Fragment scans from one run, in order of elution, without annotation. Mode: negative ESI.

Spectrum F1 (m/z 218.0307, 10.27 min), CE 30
86.0086 27
87.0051 55
112.9848 8
130.0152 8
135.0056 7
144.0313 9
170.9857 9
172.0277 21
173.0245 36
178.9926 11
198.9983 16
200.0192 18
201.0158 11
218.0310 999

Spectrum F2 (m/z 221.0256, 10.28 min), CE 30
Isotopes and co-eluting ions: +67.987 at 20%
89.0033 177
92.9947 67
130.0166 74
131.0123 106
137.0004 125
154.9914 287
157.0077 66
174.0250 275
175.0191 999
176.0184 84
180.9922 66
184.8783 89
185.8744 270
200.9969 100

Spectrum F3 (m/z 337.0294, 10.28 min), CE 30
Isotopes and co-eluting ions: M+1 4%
166.9917 150
173.0010 81
188.9969 102
193.0082 478
204.9881 246
212.8427 76
213.0136 548
224.9939 83
232.9825 999
236.9968 95
252.9899 298
257.0066 121
277.0145 89
322.3263 72

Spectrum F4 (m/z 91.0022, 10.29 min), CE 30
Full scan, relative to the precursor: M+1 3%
69.3571 211
70.4273 999
73.2175 250

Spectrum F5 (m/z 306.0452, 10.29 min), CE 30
130.0152 92
131.0122 231
173.0265 147
174.0242 856
175.0192 999
181.0084 90
201.0158 89
220.9822 131
244.0256 111
245.0230 86
262.0389 222
287.0402 247
288.0339 697
289.0324 214

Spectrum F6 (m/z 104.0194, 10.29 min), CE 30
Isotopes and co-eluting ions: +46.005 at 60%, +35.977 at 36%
73.4605 787
74.0233 999

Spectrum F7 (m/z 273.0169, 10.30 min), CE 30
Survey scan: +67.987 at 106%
92.9938 132
129.0198 376
130.0166 172
143.0348 226
149.0013 128
169.0074 999
189.0141 404
192.9924 185
204.9908 199
208.9846 151
212.9989 296
230.0554 145
232.9844 706
252.9899 341

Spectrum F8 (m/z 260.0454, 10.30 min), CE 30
128.0234 59
129.0198 597
130.0166 999
131.0123 286
154.9913 42
174.9976 45
192.9873 24
216.0386 99
217.0329 265
218.0309 112
220.9829 28
242.0347 87
243.0307 125
260.0464 87

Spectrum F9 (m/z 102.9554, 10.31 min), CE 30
58.5185 701
72.9378 999
74.5700 775
77.3390 772

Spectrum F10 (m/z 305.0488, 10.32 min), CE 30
130.0166 125
154.9912 224
173.0271 377
174.0242 999
175.0193 499
181.0081 168
201.0129 190
220.9828 381
243.0307 119
244.9820 138
261.0431 132
262.0386 173
287.0392 544
288.0338 498

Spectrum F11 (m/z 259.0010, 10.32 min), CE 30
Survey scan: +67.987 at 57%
128.0236 233
129.0198 999
130.0154 717
154.9913 243
170.9857 71
174.9974 488
192.9873 93
195.0043 56
198.9983 89
216.0386 286
217.0333 195
218.9868 90
238.9922 99
242.0348 172

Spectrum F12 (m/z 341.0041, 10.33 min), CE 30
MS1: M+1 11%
59.0124 47
71.9165 77
105.9550 42
174.0177 51
216.9904 999
236.9967 868
254.9864 52
257.0027 160
260.9796 70
265.1437 58
280.9837 120

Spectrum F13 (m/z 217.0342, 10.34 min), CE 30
59.0124 10
86.0086 66
87.0052 48
130.0166 17
131.0123 14
144.0313 13
152.9959 18
171.0302 14
172.0276 37
176.9970 22
197.0031 30
199.0223 18
200.0193 27
217.0328 999

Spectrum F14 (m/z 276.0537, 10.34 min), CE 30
129.0198 73
130.0165 750
131.0122 999
144.0312 350
145.0282 497
192.9895 818
201.1132 65
212.9953 151
216.9904 78
231.0515 62
232.0473 332
233.0427 141
258.0453 69
276.0549 66

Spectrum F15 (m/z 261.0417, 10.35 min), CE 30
129.0198 251
130.0166 999
131.0122 584
154.9914 17
216.0387 20
217.0357 163
218.0309 265
219.0264 46
220.9829 32
240.9917 13
242.0347 15
243.0305 88
244.0290 82
261.0429 107

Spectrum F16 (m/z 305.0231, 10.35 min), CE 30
130.0166 162
131.0119 140
154.9916 245
173.0269 438
174.0242 999
175.0191 430
181.0085 156
201.0140 193
220.9833 326
261.0418 144
262.0385 190
286.0410 146
287.0392 539
288.0331 409

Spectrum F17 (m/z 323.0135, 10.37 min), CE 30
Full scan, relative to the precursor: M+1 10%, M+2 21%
78.9574 82
178.9927 169
179.1791 62
192.9899 141
198.9983 999
214.9942 128
216.9874 77
219.0052 973
222.9812 112
239.0102 247
242.9876 218
262.9947 237
282.9824 109
308.1255 57

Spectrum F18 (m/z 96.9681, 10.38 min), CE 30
71.3152 27
78.9574 999
79.9557 96

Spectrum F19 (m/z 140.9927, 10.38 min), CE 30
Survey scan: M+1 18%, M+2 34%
50.0035 736
50.8513 651
72.5864 999
81.3078 645
82.6503 652
93.3846 738
97.5314 808
129.0865 609

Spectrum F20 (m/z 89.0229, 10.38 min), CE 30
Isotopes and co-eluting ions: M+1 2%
60.9915 82
61.1645 68
70.8135 270
84.6036 62
84.8121 71
89.0231 999

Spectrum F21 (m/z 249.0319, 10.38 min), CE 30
93.0328 70
118.9918 37
131.0122 55
174.0237 45
175.0192 142
188.9969 41
202.0194 51
203.0148 180
209.0018 48
218.0310 106
219.0264 148
221.0235 25
228.9901 76
249.0332 999

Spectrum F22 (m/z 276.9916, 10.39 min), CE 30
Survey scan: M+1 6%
71.8771 36
130.0165 269
131.0121 882
144.0313 128
145.0283 391
192.9897 999
212.9959 244
216.9905 133
232.0469 102
233.0430 214
236.9968 72
256.9831 63
258.0453 51
259.0390 44

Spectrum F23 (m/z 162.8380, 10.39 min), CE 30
94.0931 18
118.9917 250
142.9910 67
162.8379 999

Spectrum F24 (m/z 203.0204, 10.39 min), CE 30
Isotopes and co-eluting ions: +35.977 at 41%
116.9946 34
129.0198 79
130.0152 181
131.0123 21
148.0279 10
154.9915 15
156.0178 16
157.0153 311
158.0108 999
160.0269 21
173.0269 21
174.0224 34
182.9855 43

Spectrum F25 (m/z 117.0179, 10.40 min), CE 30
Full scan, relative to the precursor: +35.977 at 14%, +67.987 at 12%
70.9640 359
73.0282 999
99.9243 446

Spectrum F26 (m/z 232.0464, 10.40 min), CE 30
68.9942 103
87.0051 73
101.0036 95
102.0036 109
112.9838 139
164.9253 42
166.9917 43
187.8707 43
190.9915 106
192.9898 69
204.9881 45
210.9992 64
212.9989 59
232.0474 999

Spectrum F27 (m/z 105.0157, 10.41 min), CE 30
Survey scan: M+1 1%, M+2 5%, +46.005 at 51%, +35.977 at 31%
63.5852 902
64.2409 858
72.9360 999
87.8792 904
99.5615 837
99.9376 934

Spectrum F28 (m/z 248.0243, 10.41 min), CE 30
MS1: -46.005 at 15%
93.0326 289
118.9918 189
130.0166 176
131.0121 270
174.0243 684
175.0187 337
176.9970 316
202.0193 798
203.0148 499
217.0359 224
218.0305 999
219.0266 493
226.9950 245
228.9901 179

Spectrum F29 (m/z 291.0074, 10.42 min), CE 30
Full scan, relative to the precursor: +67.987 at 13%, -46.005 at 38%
129.0198 63
130.0164 276
131.0123 164
145.0284 106
166.9917 123
186.9971 999
188.0002 63
207.0043 629
227.0112 84
230.9882 165
244.0256 84
250.9942 95
261.0396 62
270.9796 88

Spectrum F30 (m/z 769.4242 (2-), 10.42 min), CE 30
226.1573 322
238.1565 904
270.1470 218
624.3306 346
624.8341 207
680.8773 342
681.3829 214
730.9145 232
739.4184 999
739.9171 735
745.9091 192
754.4243 670
754.9153 489
769.4222 307

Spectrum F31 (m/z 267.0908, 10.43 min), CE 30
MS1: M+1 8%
72.9408 32
96.9584 999
139.0164 21
163.0017 20
178.9927 61
182.9878 40
187.1331 102
198.9983 46
203.0121 24
206.9874 103
209.0792 32
226.9953 116
246.9990 115
267.0916 602

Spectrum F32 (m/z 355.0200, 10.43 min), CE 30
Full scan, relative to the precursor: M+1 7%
73.1065 47
190.9915 125
204.9881 138
210.9990 697
231.0050 999
251.0117 223
254.9864 63
270.9796 132
311.1903 48
344.6963 51

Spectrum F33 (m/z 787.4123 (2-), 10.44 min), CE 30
226.1540 137
238.1568 413
624.3313 273
624.8348 175
680.8752 159
730.4056 145
739.4191 908
739.9160 557
745.4056 148
745.9075 200
754.4237 999
754.9156 645
769.4229 508
769.9291 321

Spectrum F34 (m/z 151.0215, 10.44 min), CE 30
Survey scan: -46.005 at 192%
92.9267 34
104.0196 143
105.0158 999
122.9514 57
130.0152 47
131.0123 171

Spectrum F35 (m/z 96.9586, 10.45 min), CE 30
78.9574 618
79.9556 48
96.9584 999

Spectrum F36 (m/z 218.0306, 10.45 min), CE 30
86.0083 22
87.0052 64
112.9837 12
130.0166 5
131.0123 6
170.9857 11
172.0272 32
173.0249 35
178.9927 13
197.0031 5
198.9983 20
200.0193 24
201.0158 14
218.0310 999

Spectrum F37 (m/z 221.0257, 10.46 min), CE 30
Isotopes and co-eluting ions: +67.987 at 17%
89.0035 251
131.0123 178
137.0004 144
154.9912 265
157.0077 73
160.9855 66
174.0241 387
175.0191 999
176.0184 77
180.9922 82
184.8783 71
185.8742 170
191.0140 82
200.9969 66

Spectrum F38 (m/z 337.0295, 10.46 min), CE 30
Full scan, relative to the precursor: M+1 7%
72.9402 96
145.8452 83
173.0010 117
186.9994 105
193.0076 550
204.9881 341
209.0018 98
213.0137 702
216.9904 106
232.9825 999
252.9890 546
254.9864 92
256.9831 119
297.0009 95

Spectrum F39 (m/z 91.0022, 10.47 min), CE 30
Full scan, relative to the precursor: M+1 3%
59.5493 298
61.3888 311
64.8295 335
70.4284 999
74.3883 300
77.3984 348

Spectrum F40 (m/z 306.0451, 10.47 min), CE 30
130.0164 167
131.0123 188
154.9915 92
173.0266 148
174.0242 983
175.0191 999
218.0310 83
220.9835 142
244.0278 155
262.0388 147
263.0352 93
287.0398 256
288.0334 780
289.0320 282

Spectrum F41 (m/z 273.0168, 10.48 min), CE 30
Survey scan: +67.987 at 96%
92.9947 214
129.0198 323
130.0166 327
142.9910 215
144.0313 175
169.0076 999
180.9876 215
189.0135 553
192.9899 355
204.9908 326
208.9846 351
212.9989 322
232.9857 938
252.9899 401

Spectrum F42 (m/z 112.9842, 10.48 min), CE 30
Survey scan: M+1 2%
66.9746 12
68.9943 999
69.9976 17
72.0915 16
112.9848 32

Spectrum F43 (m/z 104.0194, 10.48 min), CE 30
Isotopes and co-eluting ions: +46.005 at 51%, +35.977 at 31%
50.9684 315
56.7200 340
70.7259 999
71.8408 289
72.5928 318
81.9830 313
97.7226 338

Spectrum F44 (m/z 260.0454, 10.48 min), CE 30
128.0233 70
129.0198 574
130.0166 999
131.0123 247
154.9908 50
174.9973 100
216.0387 112
217.0328 296
218.0311 90
220.9829 31
240.9881 18
242.0347 78
243.0305 122
260.0463 92

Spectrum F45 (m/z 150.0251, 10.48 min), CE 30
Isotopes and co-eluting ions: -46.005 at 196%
53.0348 42
72.9408 62
92.9275 45
104.0195 524
105.0158 999
106.9552 43
121.0976 49
122.1164 43
122.9514 47
130.0166 134
131.0123 183

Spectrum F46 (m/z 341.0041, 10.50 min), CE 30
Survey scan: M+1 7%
216.9902 954
232.9857 90
236.9966 999
257.0029 181
258.9125 45
260.9796 46
280.9882 158

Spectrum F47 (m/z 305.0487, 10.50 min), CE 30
130.0169 134
131.0123 110
154.9911 161
173.0272 322
174.0241 999
175.0192 408
181.0083 226
201.0134 173
220.9833 214
262.0386 144
264.9917 138
286.0411 104
287.0390 525
288.0332 397

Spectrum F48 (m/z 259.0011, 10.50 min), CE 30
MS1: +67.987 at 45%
128.0231 175
129.0197 950
130.0166 695
154.9915 314
174.9973 999
192.9873 82
195.0043 74
199.0010 78
216.0390 219
217.0356 206
218.9868 111
238.9922 132
242.0348 115
258.9995 80

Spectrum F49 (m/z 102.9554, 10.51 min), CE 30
54.7060 209
57.5403 209
70.2043 999
78.2869 207
81.8578 228

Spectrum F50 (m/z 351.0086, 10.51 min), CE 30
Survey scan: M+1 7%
176.0716 84
176.9948 89
187.0164 109
198.9983 160
203.0121 96
206.9866 437
218.0310 244
219.0257 444
226.9947 999
246.9993 905
267.0086 224
287.0118 99
314.0318 111
333.0368 107

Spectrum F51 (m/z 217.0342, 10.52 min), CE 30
86.0086 56
87.0051 54
129.0198 6
130.0166 14
131.0123 7
144.0330 14
152.9959 12
172.0273 43
176.9970 20
197.0031 17
199.0249 14
200.0193 20
217.0328 999

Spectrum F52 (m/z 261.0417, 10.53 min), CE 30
129.0198 272
130.0166 999
131.0122 609
154.9916 23
216.0385 23
217.0356 173
218.0308 259
219.0269 35
220.9829 22
240.9881 14
242.0347 14
243.0305 102
244.0290 91
261.0432 93

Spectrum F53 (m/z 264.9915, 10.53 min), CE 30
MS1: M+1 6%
68.9943 470
102.9997 94
112.9836 999
131.0123 180
133.0163 146
175.0193 72
204.9908 157
216.9904 102
218.0310 91
219.0267 157
224.9960 136
244.9830 138
247.0214 77
264.9895 167

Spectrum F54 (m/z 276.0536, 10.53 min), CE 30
129.0198 82
130.0166 703
131.0123 999
144.0313 314
145.0284 423
192.9897 627
212.9959 158
216.9904 54
231.0515 80
232.0469 267
233.0425 139
236.9968 55
258.0453 72
276.0549 94

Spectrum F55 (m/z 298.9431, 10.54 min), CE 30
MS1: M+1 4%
79.9556 16
87.0074 5
98.9546 12
146.9863 9
151.0175 6
174.9995 6
194.9862 14
214.9945 23
218.9868 12
238.9922 9
258.9995 13
297.1563 5
298.9426 999

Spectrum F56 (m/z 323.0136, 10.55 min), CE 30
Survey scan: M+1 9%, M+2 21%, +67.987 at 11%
78.9574 59
178.9927 142
192.9899 137
198.9981 890
214.9942 97
219.0049 999
220.0078 60
222.9812 52
239.0103 337
242.9876 201
254.9864 69
259.0192 74
262.9947 151
282.9778 116

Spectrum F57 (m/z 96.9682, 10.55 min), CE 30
70.4329 59
78.9574 999
79.9557 71

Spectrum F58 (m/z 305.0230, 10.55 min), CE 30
130.0168 133
131.0123 117
154.9915 115
173.0267 404
174.0240 999
175.0189 452
181.0081 181
201.0116 135
220.9821 215
244.9818 125
262.0386 162
286.0411 98
287.0388 523
288.0336 332

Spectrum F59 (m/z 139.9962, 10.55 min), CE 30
58.0312 904
91.2024 999

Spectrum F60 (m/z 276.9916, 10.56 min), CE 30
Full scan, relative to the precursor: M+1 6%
130.0164 284
131.0121 964
144.0315 144
145.0282 472
146.0108 68
192.9896 999
212.9961 223
216.9901 123
232.0466 132
233.0423 192
236.9968 86
256.9831 66
258.0414 53
259.0390 53

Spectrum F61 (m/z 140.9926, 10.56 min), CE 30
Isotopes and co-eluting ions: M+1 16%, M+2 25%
57.2837 338
70.1166 999
79.8723 303
93.7581 318
139.1409 355

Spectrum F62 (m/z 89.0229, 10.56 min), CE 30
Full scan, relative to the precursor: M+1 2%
60.2945 70
72.9408 75
81.0781 76
89.0225 999

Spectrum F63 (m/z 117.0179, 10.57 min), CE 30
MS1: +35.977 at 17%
60.8882 179
73.0281 999
99.9243 484

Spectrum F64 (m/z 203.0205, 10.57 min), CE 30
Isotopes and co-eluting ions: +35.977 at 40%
116.9943 39
129.0196 74
130.0152 180
131.0122 32
138.9993 11
154.9915 18
156.0178 17
157.0152 363
158.0108 999
160.0269 21
173.0269 24
174.0220 32
182.9861 58

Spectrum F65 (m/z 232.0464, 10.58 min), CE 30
68.9942 80
87.0051 42
101.0036 40
102.0036 86
112.9838 133
116.9945 49
164.9957 38
169.1221 54
187.8707 51
190.9915 66
192.9898 43
210.9992 71
212.9959 72
232.0474 999

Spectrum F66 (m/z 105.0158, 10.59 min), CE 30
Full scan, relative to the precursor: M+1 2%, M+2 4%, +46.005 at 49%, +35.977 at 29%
54.4300 999
66.9601 953

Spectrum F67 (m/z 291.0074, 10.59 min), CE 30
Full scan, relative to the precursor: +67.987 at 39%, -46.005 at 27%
128.9948 79
130.0157 182
131.0121 253
145.0284 130
166.9917 109
186.9970 999
204.9881 89
207.0043 521
210.9818 71
217.0359 72
227.0112 72
230.9882 151
245.0266 69
250.9942 87

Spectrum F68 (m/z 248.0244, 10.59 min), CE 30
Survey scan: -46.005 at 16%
118.9918 238
130.0167 264
131.0123 249
174.0240 844
175.0193 400
176.9971 213
178.9927 190
202.0197 999
203.0147 450
206.9874 195
217.0359 259
218.0306 963
219.0267 515
228.9901 301

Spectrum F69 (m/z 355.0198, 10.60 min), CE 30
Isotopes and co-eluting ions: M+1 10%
80.9460 44
167.0736 41
190.9915 43
204.9881 193
210.9989 569
212.0028 45
215.8760 37
231.0051 999
246.8742 37
251.0129 312
254.9903 88
270.9796 151
274.9967 88
314.9893 41

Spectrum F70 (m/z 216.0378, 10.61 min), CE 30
85.0125 27
86.0081 110
87.0051 50
130.0152 27
152.9959 35
166.9917 24
171.0302 42
176.9948 46
194.9862 63
197.0031 65
199.0223 76
216.0383 999

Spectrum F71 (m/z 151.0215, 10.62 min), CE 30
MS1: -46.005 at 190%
92.9267 36
104.0196 141
105.0159 999
122.9514 56
130.0166 46
131.0125 165

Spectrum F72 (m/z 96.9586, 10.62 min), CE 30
78.9574 626
79.9556 50
96.9584 999

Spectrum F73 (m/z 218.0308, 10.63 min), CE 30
71.0725 8
86.0085 21
87.0051 61
130.0152 10
131.0123 12
145.0284 9
170.9878 9
172.0273 31
173.0248 36
178.9904 11
198.9983 14
200.0188 21
201.0158 13
218.0310 999

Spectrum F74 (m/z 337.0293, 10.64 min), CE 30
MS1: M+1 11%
166.9917 195
186.9969 138
193.0072 592
204.9881 338
210.9818 102
213.0137 637
229.0098 94
232.9855 999
236.9968 218
252.9899 317
256.9831 190
272.9963 133
277.0145 124
316.9870 109

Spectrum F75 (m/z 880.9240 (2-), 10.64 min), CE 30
128.0334 262
225.0511 518
257.1980 999
260.1416 298
358.1400 149
450.2099 90
486.2020 221
579.3210 95
853.3990 156
883.4213 244
884.4213 87
901.4276 86
1242.5793 133
1243.5828 89

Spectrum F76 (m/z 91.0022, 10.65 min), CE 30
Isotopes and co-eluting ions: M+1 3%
52.2122 278
53.1838 265
55.1244 262
56.7054 234
61.4943 240
70.4279 999

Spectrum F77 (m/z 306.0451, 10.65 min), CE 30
130.0154 140
131.0123 213
173.0271 124
174.0243 999
175.0193 978
201.0131 78
220.9829 75
244.0256 158
245.0230 80
262.0386 172
263.0352 100
287.0392 263
288.0332 756
289.0320 235

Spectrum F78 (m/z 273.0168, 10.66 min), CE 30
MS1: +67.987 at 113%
92.9947 136
129.0198 338
130.0166 219
142.9926 176
166.9917 160
169.0073 850
180.9899 136
189.0137 611
192.9899 318
204.9881 314
208.9846 205
212.9989 310
232.9825 999
252.9888 457

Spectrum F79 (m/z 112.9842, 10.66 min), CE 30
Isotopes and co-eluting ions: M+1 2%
66.5344 12
68.4775 12
68.9942 999
72.0909 17
83.7189 14
93.3820 15
112.9837 46

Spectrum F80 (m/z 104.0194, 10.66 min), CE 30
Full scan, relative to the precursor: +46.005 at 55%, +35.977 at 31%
61.2503 999
62.8609 866
64.6556 992
96.9077 854

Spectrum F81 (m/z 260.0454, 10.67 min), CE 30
128.0234 55
129.0198 629
130.0167 999
131.0123 301
154.9913 63
174.9975 94
216.0386 113
217.0329 296
218.0309 101
220.9829 36
240.9881 21
242.0354 80
243.0301 147
260.0460 87

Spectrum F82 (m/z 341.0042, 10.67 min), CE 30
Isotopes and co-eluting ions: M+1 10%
70.9913 109
170.9878 38
216.9901 999
232.9857 57
236.9966 875
238.0001 51
257.0034 160
260.9796 62
280.9882 109
327.7509 31
329.9569 34

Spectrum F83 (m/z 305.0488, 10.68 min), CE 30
130.0167 153
131.0123 134
173.0266 377
174.0242 999
175.0193 523
181.0080 191
201.0131 144
220.9830 211
244.9837 132
261.0430 134
262.0378 157
264.9899 137
287.0393 465
288.0333 361

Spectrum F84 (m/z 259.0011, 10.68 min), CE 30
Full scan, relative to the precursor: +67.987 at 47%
59.0124 133
128.0235 156
129.0198 999
130.0153 712
131.0123 69
154.9914 247
174.9973 753
192.9898 87
195.0043 105
216.0386 221
217.0321 143
218.9868 72
238.9922 102
242.0348 144

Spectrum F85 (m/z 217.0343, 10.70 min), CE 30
72.9390 8
86.0084 60
87.0051 61
130.0152 11
144.0313 21
146.9862 8
152.9959 16
171.0302 10
172.0277 38
176.9970 21
197.0031 20
199.0223 21
200.0194 38
217.0328 999

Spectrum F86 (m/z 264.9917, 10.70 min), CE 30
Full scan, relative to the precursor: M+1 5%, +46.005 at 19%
68.9943 499
102.9997 46
112.9837 999
130.0166 26
131.0122 58
133.0163 48
194.9888 55
204.9908 40
216.9873 33
218.0310 33
219.0267 59
224.9975 50
244.9830 48
264.9901 78

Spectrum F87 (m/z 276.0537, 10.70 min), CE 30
130.0166 717
131.0122 999
144.0312 315
145.0285 434
183.1030 128
192.9898 562
201.1127 353
202.1151 92
212.9960 127
216.9904 85
231.0515 91
232.0475 250
233.0436 137
258.0447 116

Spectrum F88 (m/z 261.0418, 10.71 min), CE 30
129.0197 275
130.0166 999
131.0122 582
154.9917 18
216.0379 17
217.0329 168
218.0311 232
219.0264 30
220.9829 29
240.9900 16
242.0344 19
243.0309 105
244.0259 82
261.0434 106

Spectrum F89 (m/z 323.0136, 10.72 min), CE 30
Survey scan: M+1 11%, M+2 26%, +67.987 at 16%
71.9541 72
136.1572 48
178.9927 95
192.9899 76
198.9985 878
214.9942 87
216.9904 87
219.0053 999
220.0078 87
239.0104 204
242.9876 148
262.9947 149
282.9778 84
303.0086 72

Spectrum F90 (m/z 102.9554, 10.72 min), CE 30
50.1646 213
59.0124 250
59.4244 226
69.6826 221
70.2064 999
101.1202 231

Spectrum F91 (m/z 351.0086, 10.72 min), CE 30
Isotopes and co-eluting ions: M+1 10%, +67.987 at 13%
72.9402 95
187.0164 152
197.0058 133
198.9983 196
206.9874 309
218.0310 218
219.0268 586
226.9944 999
231.0082 123
246.9986 997
267.0045 244
289.0333 105
315.0318 142
330.9826 98

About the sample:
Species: Homo sapiens
Mass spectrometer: Agilent 6545 QTOF
Genotype: KDM2B knockdown (shKDM2B)
Strain: MDA-MB-231
Extract: 80% methanol
Material: breast cancer cells
This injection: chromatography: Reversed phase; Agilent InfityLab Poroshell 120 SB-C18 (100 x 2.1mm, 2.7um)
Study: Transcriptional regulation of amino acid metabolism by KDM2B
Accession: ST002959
